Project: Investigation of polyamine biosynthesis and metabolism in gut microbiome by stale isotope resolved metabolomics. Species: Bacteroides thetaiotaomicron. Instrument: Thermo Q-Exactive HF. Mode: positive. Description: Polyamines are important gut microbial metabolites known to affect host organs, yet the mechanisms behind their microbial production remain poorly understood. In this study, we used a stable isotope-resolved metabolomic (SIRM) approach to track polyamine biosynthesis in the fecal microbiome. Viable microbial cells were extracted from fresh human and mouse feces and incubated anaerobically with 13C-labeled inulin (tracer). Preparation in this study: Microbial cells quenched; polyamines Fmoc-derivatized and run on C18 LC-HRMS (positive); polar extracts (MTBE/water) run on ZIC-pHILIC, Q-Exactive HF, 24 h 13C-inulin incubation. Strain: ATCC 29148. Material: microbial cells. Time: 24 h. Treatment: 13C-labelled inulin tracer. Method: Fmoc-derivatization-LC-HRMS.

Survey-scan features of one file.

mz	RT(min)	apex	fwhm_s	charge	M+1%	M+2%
140.0819	15.50	2.1e6	7	-	-	-
101.0795	15.50	1.3e6	7	-	-	-
81.0453	15.51	2.5e6	6	-	-	-
113.0713	15.51	1.4e6	7	-	-	-
524.3740	15.51	1.4e6	21	-	-	-
284.2761	15.51	1.0e6	12	1	20	-
99.5127	15.53	3.0e6	12	-	-	-
546.3557	15.54	7.9e5	17	1	31	-
947.7442	15.55	9.0e5	13	1	41	-
567.5824	15.56	1.4e6	10	1	42	-
325.3212	15.56	1.1e6	11	1	21	-
87.0922	15.57	2.3e6	3	-	-	-
480.3473	15.59	2.6e6	19	-	-	-
946.7409	15.59	1.4e6	13	-	-	-
97.0765	15.64	4.8e6	13	1	6	-
111.0920	15.64	3.6e6	11	-	-	-
112.0872	15.64	3.6e6	16	1	5	-
122.0715	15.64	3.4e6	9	-	-	-
126.1027	15.64	3.3e6	6	-	-	-
163.0979	15.64	2.7e6	13	-	-	-
112.0182	15.64	2.6e6	5	-	-	-
101.0714	15.64	2.6e6	13	-	-	-
153.1135	15.64	2.1e6	13	1	7	-
136.0870	15.64	2.0e6	13	-	-	-
98.0717	15.64	1.7e6	21	-	-	-
138.1026	15.64	1.6e6	13	-	-	-
109.0764	15.64	1.2e6	13	-	-	-
155.1292	15.64	1.1e6	13	-	-	-
99.0921	15.64	1.1e6	6	-	-	-
95.0609	15.64	1.1e6	13	-	-	-
481.3506	15.64	1.1e6	19	-	-	-
137.0822	15.64	9.8e5	4	-	-	-
125.0905	15.64	9.7e5	13	-	-	-
167.1292	15.64	9.1e5	6	-	-	-
140.1182	15.64	9.0e5	4	-	-	-
150.1026	15.64	8.9e5	4	-	-	-
87.0922	15.65	2.5e6	5	1	5	-
128.1184	15.65	2.0e6	4	-	-	-
139.9880	15.67	5.2e6	29	-	-	-
112.0183	15.68	4.5e6	38	-	-	-
291.2795	15.68	2.4e6	20	1	20	-
114.0917	15.68	1.6e6	87	1	7	-
113.9640	15.68	1.3e6	40	-	-	-
182.9853	15.68	1.2e6	61	-	-	-
120.0258	15.68	1.0e6	28	-	-	-
401.2170	15.69	9.7e5	42	2	64	-
399.3105	15.69	8.0e5	11	1	27	-
85.0402	15.71	3.7e6	3	-	-	-
100.0636	15.71	8.7e5	4	-	-	-
123.0793	15.72	5.8e6	2	-	-	-
99.0557	15.72	2.2e6	4	-	-	-
140.0819	15.72	2.1e6	6	-	-	-
179.0925	15.72	9.2e5	4	-	-	-
110.0204	15.77	3.5e6	5	-	-	-
130.1592	15.77	3.4e6	33	-	-	-
122.0715	15.77	2.8e6	3	1	9	-
972.7568	15.79	9.7e5	14	1	58	30
122.0716	15.80	1.9e6	2	1	12	-
100.5104	15.80	1.2e6	28	-	-	-
293.2842	15.81	1.2e6	15	-	-	-
111.0206	15.82	7.9e6	4	-	-	-
111.0920	15.85	3.4e6	4	1	7	-
122.0715	15.85	3.0e6	3	-	-	-
149.0823	15.85	1.4e6	13	-	-	-
179.0925	15.85	8.2e5	5	-	-	-
85.0402	15.86	1.8e6	5	-	-	-
101.0718	15.86	1.6e6	2	-	-	-
113.0713	15.86	1.3e6	13	-	-	-
111.5222	15.86	1.0e6	45	-	-	-
747.5224	15.86	9.3e5	11	-	-	-
354.3361	15.86	8.8e5	2	-	-	-
82.0532	15.89	2.7e6	3	-	-	-
97.0765	15.95	3.3e6	4	-	-	-
111.0920	15.95	2.7e6	5	-	-	-
126.1028	15.95	2.6e6	9	-	-	-
122.0715	15.95	2.4e6	5	-	-	-
98.5125	15.96	5.8e6	31	-	-	-
381.2976	15.97	1.0e6	2	-	-	-
111.0206	15.98	7.5e6	4	-	-	-
175.0156	15.98	1.7e6	11	1	8	-
248.1476	15.98	1.0e6	18	2	27	-
123.0794	15.99	7.6e6	3	1	7	-
81.0454	15.99	2.9e6	2	-	-	-
98.0605	15.99	8.4e5	49	-	-	-
122.0715	16.00	2.7e6	6	-	-	-
128.1184	16.00	1.6e6	6	-	-	-
99.5127	16.01	3.6e6	38	-	-	-
388.2727	16.03	1.0e6	11	2	43	-
267.2683	16.05	2.2e6	18	1	22	-
566.4303	16.05	1.1e6	10	2	66	-
701.4094	16.06	2.6e6	18	1	46	16
387.2755	16.06	2.5e6	15	2	43	-
249.1478	16.06	2.1e6	20	-	-	-
386.2753	16.06	1.4e6	13	2	59	-
188.0005	16.06	9.5e5	21	-	-	-
250.1455	16.06	8.5e5	19	2	39	-
101.0795	16.11	1.2e6	3	-	-	-
371.1013	16.12	1.1e6	23	1	34	-
82.0532	16.13	1.7e6	3	-	-	-
81.0453	16.14	2.7e6	7	-	-	-
99.0557	16.14	2.3e6	10	-	-	-
113.0713	16.14	1.4e6	10	-	-	-
765.5327	16.15	2.3e6	31	1	47	11
533.2436	16.15	1.6e6	20	1	36	-
342.3642	16.15	9.8e5	23	-	-	-
399.3106	16.15	8.9e5	13	1	27	-
286.3015	16.15	8.7e5	29	-	-	-
110.0716	16.16	5.2e6	26	-	-	-
706.4956	16.16	2.9e6	11	1	43	-
721.5071	16.16	1.2e6	24	1	38	-
103.0870	16.16	9.5e5	21	-	-	-
192.1244	16.16	8.5e5	8	-	-	-
111.0205	16.17	7.6e6	4	-	-	-
111.0920	16.17	3.8e6	8	-	-	-
97.0765	16.17	3.7e6	13	1	7	-
112.0873	16.17	3.3e6	8	-	-	-
126.1028	16.17	3.3e6	10	1	6	-
122.0715	16.17	2.9e6	4	-	-	-
101.0714	16.17	2.6e6	20	-	-	-
87.0922	16.17	2.5e6	7	-	-	-
141.9834	16.17	2.2e6	46	1	5	-
153.1135	16.17	2.1e6	7	1	9	-
151.0979	16.17	1.9e6	10	-	-	-
207.0176	16.17	1.5e6	13	-	-	-
165.1136	16.17	1.2e6	10	-	-	-
99.0921	16.17	1.1e6	20	-	-	-
749.5363	16.17	1.0e6	3	1	39	-
101.0350	16.17	9.0e5	14	-	-	-
167.1292	16.17	8.4e5	5	-	-	-
114.1029	16.17	8.4e5	6	-	-	-
98.0605	16.17	8.3e5	12	-	-	-
140.1182	16.17	8.2e5	4	-	-	-
341.3609	16.18	7.4e6	26	-	-	-
154.9903	16.18	2.4e6	69	-	-	-
596.5977	16.18	1.6e6	20	1	45	-
506.3632	16.18	1.5e6	29	-	-	-
108.5179	16.19	1.6e6	15	-	-	-
100.5104	16.20	1.4e6	17	-	-	-
85.0766	16.21	6.3e6	2	-	-	-
98.5125	16.28	3.8e6	10	-	-	-
122.0715	16.28	2.6e6	6	-	-	-
112.0872	16.29	2.3e6	6	-	-	-
99.5127	16.29	3.5e6	12	-	-	-
319.2996	16.32	2.6e6	14	1	23	-
256.2635	16.32	2.2e6	16	1	18	-
518.3241	16.32	1.6e6	15	-	-	-
496.3421	16.33	3.1e6	14	-	-	-
338.3322	16.34	8.7e5	14	-	-	-
101.0719	16.36	8.3e5	3	-	-	-
497.3455	16.37	1.2e6	14	1	22	-
367.3765	16.38	7.0e6	30	-	-	-
452.3158	16.38	4.8e6	15	1	34	6
130.1592	16.38	3.1e6	38	-	-	-
97.0765	16.39	3.9e6	5	-	-	-
163.0978	16.39	3.1e6	11	1	9	-
99.0557	16.39	2.3e6	13	-	-	-
140.0819	16.39	2.0e6	11	-	-	-
128.1184	16.39	1.7e6	6	-	-	-
138.1026	16.39	1.4e6	4	-	-	-
87.0922	16.40	2.3e6	5	-	-	-
305.2951	16.41	1.7e6	25	1	22	12
111.0205	16.42	6.4e6	3	-	-	-
122.0715	16.42	2.0e6	3	-	-	-
101.0718	16.42	1.1e6	3	-	-	-
368.3795	16.45	9.8e5	29	-	-	-
111.0205	16.46	4.5e6	5	-	-	-
83.0609	16.51	5.9e6	7	-	-	-
85.0402	16.54	9.3e5	7	-	-	-
124.0871	16.55	7.3e6	4	-	-	-
111.0205	16.55	4.8e6	2	-	-	-
81.0453	16.55	1.4e6	7	-	-	-
401.2169	16.55	8.7e5	24	-	-	-
85.0766	16.58	6.0e6	8	-	-	-
83.0610	16.58	5.0e6	2	-	-	-
87.0922	16.58	1.2e6	7	-	-	-
125.9864	16.60	4.0e6	3	-	-	-
95.0443	16.61	2.1e6	4	-	-	-
81.5212	16.61	1.7e6	3	-	-	-
84.9603	16.63	2.9e6	2	-	-	-
536.3736	16.63	1.8e6	15	-	-	-
314.3053	16.63	1.1e6	14	-	-	-
235.7015	16.63	9.2e5	5	2	46	-
404.7550	16.64	3.7e6	7	2	56	-
130.1592	16.64	2.4e6	52	-	-	-
323.2563	16.64	1.5e6	9	2	57	-
319.3360	16.64	1.0e6	25	-	-	-
97.9918	16.65	5.6e6	3	-	-	-
169.0459	16.65	4.0e6	14	-	-	-
164.0669	16.65	2.1e6	12	1	10	-
165.0510	16.65	8.4e5	12	-	-	-
187.0565	16.65	8.0e5	12	-	-	-
151.0354	16.66	5.9e6	4	-	-	-
95.0443	16.66	3.1e6	3	-	-	-
173.0674	16.66	1.5e6	10	-	-	-
85.0766	16.67	5.3e6	4	-	-	-
83.0381	16.67	3.6e6	5	-	-	-
309.1934	16.67	7.9e5	8	2	44	-
146.0299	16.67	7.6e5	15	-	-	-
82.0144	16.69	4.2e6	17	-	-	-
94.5459	16.69	3.2e6	14	-	-	-
100.0248	16.69	1.4e6	15	-	-	-
83.5364	16.70	4.4e6	16	-	-	-
141.0510	16.70	2.4e6	13	-	-	-
331.2450	16.70	2.4e6	11	1	20	-
219.6482	16.70	1.8e6	6	-	-	-
223.1769	16.70	1.5e6	9	2	29	-
240.1615	16.70	1.4e6	8	2	26	-
208.1535	16.70	8.4e5	12	-	-	-
413.2456	16.70	7.8e5	10	-	-	-
111.5411	16.71	5.6e6	5	-	-	-
95.0443	16.71	4.3e6	11	-	-	-
124.0871	16.71	2.5e6	4	-	-	-
131.0549	16.71	2.1e6	13	-	-	-
94.5473	16.71	2.0e6	12	-	-	-
393.2337	16.71	1.9e6	11	-	-	-
574.3294	16.71	1.2e6	11	-	-	-
99.5128	16.72	3.4e6	10	-	-	-
108.5368	16.72	3.2e6	5	-	-	-
310.7317	16.72	2.5e6	10	1	14	-
265.0157	16.72	8.7e5	10	-	-	-
92.5228	16.73	4.5e6	5	-	-	-
287.6639	16.73	3.6e6	12	2	43	-
181.0285	16.73	2.1e6	11	-	-	-
243.6902	16.73	2.0e6	10	2	35	-
152.0359	16.73	1.4e6	12	-	-	-
331.7466	16.73	1.2e6	9	-	-	-
91.5429	16.74	3.9e6	17	-	-	-
112.0183	16.74	3.3e6	34	-	-	-
98.5125	16.74	3.3e6	8	-	-	-
140.0020	16.74	2.4e6	10	-	-	-
441.2887	16.74	1.9e6	9	1	25	-
171.0057	16.74	1.6e6	14	-	-	-
288.6673	16.74	1.2e6	10	2	35	-
134.9917	16.74	1.2e6	10	-	-	-
103.0508	16.74	1.1e6	17	-	-	-
216.9507	16.74	9.1e5	9	-	-	-
344.8756	16.74	9.0e5	8	-	-	-
198.9402	16.74	8.5e5	9	-	-	-
116.0022	16.74	8.2e5	13	-	-	-
139.9880	16.75	6.6e6	20	-	-	-
308.1771	16.75	6.6e6	10	2	40	-
273.9547	16.75	6.0e6	9	1	6	-
239.9666	16.75	4.9e6	9	1	14	13
296.9708	16.75	4.1e6	8	-	-	-
113.5471	16.75	3.9e6	13	-	-	-
83.0381	16.75	3.6e6	14	-	-	-
125.0381	16.75	3.3e6	13	-	-	-
257.9772	16.75	3.3e6	10	1	14	-
280.9932	16.75	3.1e6	9	1	18	14
124.0413	16.75	2.7e6	14	-	-	-
82.0229	16.75	2.6e6	13	-	-	-
110.0091	16.75	2.3e6	13	-	-	-
91.5244	16.75	1.7e6	13	-	-	-
385.9020	16.75	1.6e6	7	-	-	-
412.7438	16.75	1.6e6	9	-	-	-
293.1067	16.75	1.6e6	5	-	-	-
225.0547	16.75	1.3e6	14	-	-	-
154.0051	16.75	1.3e6	8	-	-	-
311.2334	16.75	1.2e6	9	2	29	-
103.0323	16.75	1.2e6	13	-	-	-
304.8692	16.75	1.2e6	2	-	-	-
136.0081	16.75	1.1e6	10	-	-	-
146.4996	16.75	9.1e5	4	-	-	-
238.9432	16.75	8.1e5	12	-	-	-
229.6747	16.75	7.6e5	12	-	-	-
100.0332	16.76	6.8e6	18	-	-	-
79.0185	16.76	6.4e6	20	-	-	-
232.9283	16.76	5.4e6	8	-	-	-
119.5470	16.76	3.5e6	16	-	-	-
147.5161	16.76	3.2e6	9	-	-	-
128.0195	16.76	2.5e6	14	-	-	-
184.9857	16.76	2.3e6	14	-	-	-
102.5330	16.76	2.2e6	10	-	-	-
203.0340	16.76	1.6e6	9	-	-	-
250.9388	16.76	1.2e6	7	-	-	-
186.9811	16.76	9.0e5	15	-	-	-
155.5048	16.77	6.0e6	10	-	-	-
125.0550	16.77	1.7e6	10	-	-	-
111.5380	16.77	1.2e6	12	-	-	-
123.0489	16.77	9.4e5	12	-	-	-
101.5280	16.77	2.7e6	17	-	-	-
209.1613	16.77	1.2e6	11	-	-	-
153.0022	16.77	9.5e5	8	-	-	-
162.0075	16.78	3.9e6	11	-	-	-
83.0392	16.78	3.0e6	7	-	-	-
88.0237	16.78	2.6e6	8	-	-	-
102.9898	16.78	2.3e6	14	-	-	-
91.0249	16.78	2.1e6	15	-	-	-
173.9294	16.78	2.1e6	13	-	-	-
100.5104	16.78	2.0e6	9	-	-	-
105.4925	16.78	1.7e6	10	-	-	-
184.0282	16.78	1.0e6	15	-	-	-
90.5228	16.78	1.0e6	7	-	-	-
156.9908	16.78	9.7e5	17	-	-	-
98.0140	16.78	8.6e5	14	-	-	-
97.0289	16.78	8.4e5	3	-	-	-
128.5522	16.78	8.0e5	11	-	-	-
114.4977	16.79	6.6e6	12	-	-	-
129.9793	16.79	2.3e6	12	-	-	-
112.9788	16.79	1.6e6	11	-	-	-
172.0282	16.79	1.4e6	12	-	-	-
320.9373	16.79	1.3e6	10	1	27	-
90.5299	16.79	1.3e6	12	-	-	-
208.0395	16.79	1.3e6	12	-	-	-
100.0303	16.79	1.2e6	15	-	-	-
213.0547	16.79	1.1e6	15	-	-	-
83.5177	16.79	8.8e5	11	-	-	-
104.0083	16.79	8.4e5	3	-	-	-
83.0152	16.79	8.3e5	16	-	-	-
113.4995	16.79	8.1e5	15	-	-	-
111.5411	16.80	4.9e6	10	-	-	-
132.9029	16.80	1.3e6	13	-	-	-
99.5346	16.80	1.1e6	7	-	-	-
271.9164	16.80	1.0e6	11	-	-	-
256.8947	16.80	9.8e5	8	-	-	-
120.0446	16.80	9.8e5	19	-	-	-
100.5296	16.80	8.7e5	16	-	-	-
186.0268	16.80	8.5e5	14	-	-	-
395.2925	16.81	1.3e6	8	1	22	-
238.8842	16.81	1.1e6	8	-	-	-
92.0374	16.81	1.1e6	39	-	-	-
145.0003	16.81	1.0e6	14	-	-	-
115.9644	16.81	9.8e5	33	-	-	-
167.4882	16.81	8.3e5	7	-	-	-
379.3183	16.81	7.7e5	14	1	33	-
279.9107	16.82	4.9e6	10	-	-	-
281.9076	16.82	2.7e6	10	1	18	66
304.8752	16.82	1.1e6	3	-	-	-
299.9182	16.82	8.4e5	8	-	-	-
240.8812	16.82	8.1e5	8	-	-	-
93.9846	16.83	1.6e6	14	-	-	-
114.0174	16.84	4.3e6	5	-	-	-
297.9213	16.84	1.2e6	8	-	-	-
173.9818	16.85	2.9e6	15	1	15	64
171.9848	16.86	5.1e6	13	-	-	-
113.9640	16.86	3.4e6	6	-	-	-
194.9749	16.86	2.7e6	14	-	-	-
123.5029	16.86	2.0e6	18	-	-	-
113.0359	16.86	1.6e6	15	-	-	-
94.5028	16.86	8.7e5	13	-	-	-
190.9794	16.87	6.5e6	17	-	-	-
104.5074	16.87	4.9e6	7	-	-	-
93.5044	16.87	1.6e6	15	-	-	-
309.9481	16.87	1.2e6	7	-	-	-
156.0422	16.87	1.0e6	11	-	-	-
215.9935	16.88	2.1e6	14	-	-	-
146.9804	16.88	7.3e6	22	-	-	-
115.0159	16.88	2.8e6	14	-	-	-
190.9444	16.88	2.7e6	19	-	-	-
223.9290	16.88	2.2e6	16	-	-	-
116.0152	16.88	2.2e6	12	-	-	-
117.9839	16.88	1.1e6	8	-	-	-
135.0107	16.88	9.3e5	15	-	-	-
127.9893	16.89	4.6e6	6	-	-	-
203.9761	16.89	2.7e6	9	-	-	-
249.9815	16.89	2.1e6	12	-	-	-
129.9923	16.89	1.1e6	10	-	-	-
167.9635	16.89	1.0e6	25	-	-	-
272.9974	16.89	9.8e5	9	-	-	-
103.5080	16.90	6.9e6	20	-	-	-
153.9486	16.90	1.5e6	32	-	-	-
104.5074	16.91	4.7e6	4	-	-	-
113.9640	16.91	4.4e6	3	-	-	-
192.9764	16.91	4.2e6	17	-	-	-
109.4793	16.91	1.2e6	12	-	-	-
103.0111	16.91	1.1e6	8	-	-	-
139.9989	16.91	9.4e5	11	-	-	-
259.9659	16.91	8.9e5	12	-	-	-
123.0406	16.92	7.0e6	4	-	-	-
130.4920	16.92	6.9e6	8	-	-	-
338.3417	16.92	5.4e6	3	1	25	-
149.9529	16.92	3.9e6	32	-	-	-
151.0052	16.92	3.2e6	10	-	-	-
179.0607	16.92	2.8e6	16	-	-	-
151.9498	16.92	2.3e6	26	-	-	-
138.9977	16.92	1.8e6	10	-	-	-
162.9845	16.92	1.6e6	11	-	-	-
138.4969	16.92	1.5e6	12	-	-	-
585.2154	16.92	8.7e5	4	-	-	-
164.9814	16.92	8.1e5	11	-	-	-
109.9790	16.93	4.1e6	25	-	-	-
121.9581	16.93	2.1e6	27	-	-	-
148.5025	16.93	1.6e6	18	-	-	-
118.4844	16.93	1.4e6	24	-	-	-
117.4844	16.93	9.0e5	18	-	-	-
293.1068	16.93	8.2e5	4	-	-	-
106.9922	16.94	2.3e6	4	-	-	-
132.9553	16.94	1.0e6	20	-	-	-
110.0203	16.95	6.8e6	14	-	-	-
208.9550	16.95	3.1e6	21	-	-	-
130.9584	16.95	1.7e6	20	-	-	-
121.0650	16.95	1.3e6	62	-	-	-
221.0170	16.95	1.3e6	23	-	-	-
128.9923	16.95	8.8e5	8	-	-	-
105.9634	16.95	8.7e5	18	-	-	-
257.9344	16.96	1.9e6	15	1	22	-
101.0795	16.96	1.6e6	20	-	-	-
137.9974	16.96	1.3e6	14	-	-	-
224.1282	16.96	1.3e6	29	-	-	-
104.0088	16.96	1.2e6	14	-	-	-
